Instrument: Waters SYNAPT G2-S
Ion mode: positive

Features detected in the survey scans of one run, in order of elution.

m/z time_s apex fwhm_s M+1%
245.161 103 4.5e3 4 -
401.239 103 4.3e3 4 -
114.066 103 2.6e3 6 -
423.220 103 2.5e3 3 -
252.160 103 1.4e3 9 -
401.181 103 1.2e3 10 -
228.123 103 9.5e2 13 -
316.176 104 7.4e3 3 -
159.029 104 7.2e3 8 -
223.097 104 4.9e3 7 -
133.086 104 3.5e3 9 -
272.095 104 2.8e3 5 -
208.061 104 2.7e3 7 -
139.075 104 6.6e2 7 -
120.081 105 6.6e3 13 -
312.012 105 3.5e3 6 -
149.060 105 3.4e3 5 -
121.065 105 2.7e3 10 -
164.036 105 2.6e3 4 -
317.115 105 1.6e3 17 -
335.161 105 6.1e2 7 -
202.108 106 2.9e3 4 -
189.053 106 2.9e3 4 -
274.111 106 2.4e3 5 -
192.066 106 2.4e3 3 -
317.120 106 1.8e3 6 -
423.178 106 8.6e2 5 -
293.116 106 8.6e2 4 -
223.060 106 6.3e2 7 -
324.159 106 5.9e2 5 -
109.065 106 5.4e2 6 -
153.055 107 7.5e3 4 -
241.086 107 4.3e3 5 -
283.166 107 3.7e3 4 -
131.086 107 2.7e3 7 -
156.102 107 2.4e3 5 -
245.186 107 2.3e3 7 -
174.113 107 1.8e3 5 -
107.050 107 1.8e3 7 -
128.107 107 1.3e3 8 -
151.076 107 1.2e3 27 -
303.136 107 1.1e3 7 -
296.161 107 9.0e2 11 -
115.055 107 8.3e2 19 -
172.076 107 6.7e2 17 -
292.119 107 5.2e2 9 -
236.092 108 7.4e3 4 -
119.050 108 7.2e3 3 -
137.060 108 6.0e3 4 -
254.102 108 5.5e3 4 -
332.135 108 4.4e3 4 -
445.264 108 3.2e3 4 -
311.168 108 2.8e3 4 -
178.087 108 2.7e3 5 -
211.145 108 2.6e3 6 -
221.129 108 2.5e3 4 -
255.134 108 1.7e3 11 -
237.160 108 1.5e3 6 -
211.096 108 1.4e3 4 -
360.203 108 1.2e3 6 -
639.120 108 1.2e3 7 -
123.081 108 1.1e3 13 -
344.207 108 1.0e3 10 -
237.075 108 1.0e3 4 -
125.097 108 9.6e2 6 -
189.090 108 8.8e2 5 -
106.065 108 7.9e2 4 -
161.108 108 6.4e2 5 -
103.055 108 5.5e2 11 -
191.107 109 7.5e3 4 -
251.140 109 6.5e3 4 -
427.134 109 5.1e3 6 -
192.103 109 4.8e3 5 -
180.102 109 4.1e3 5 -
481.179 109 4.0e3 3 -
265.155 109 3.8e3 5 29
149.096 109 3.6e3 10 -
246.170 109 3.2e3 9 -
359.135 109 3.2e3 6 -
205.097 109 3.1e3 4 -
413.139 109 2.9e3 6 -
178.051 109 2.8e3 4 -
248.128 109 2.8e3 7 -
188.071 109 2.8e3 4 -
145.102 109 1.9e3 7 -
150.055 109 1.5e3 5 -
117.071 109 1.2e3 9 -
193.086 109 1.0e3 17 -
153.092 109 9.4e2 16 -
204.102 109 9.2e2 16 -
205.123 109 8.1e2 5 -
145.065 109 8.0e2 8 -
233.118 109 7.2e2 6 -
401.140 109 6.5e2 5 -
205.087 109 6.0e2 7 -
223.133 109 5.6e2 7 -
314.121 109 5.5e2 6 -
331.129 109 5.5e2 6 -
316.212 110 3.3e3 4 -
238.107 110 2.7e3 9 -
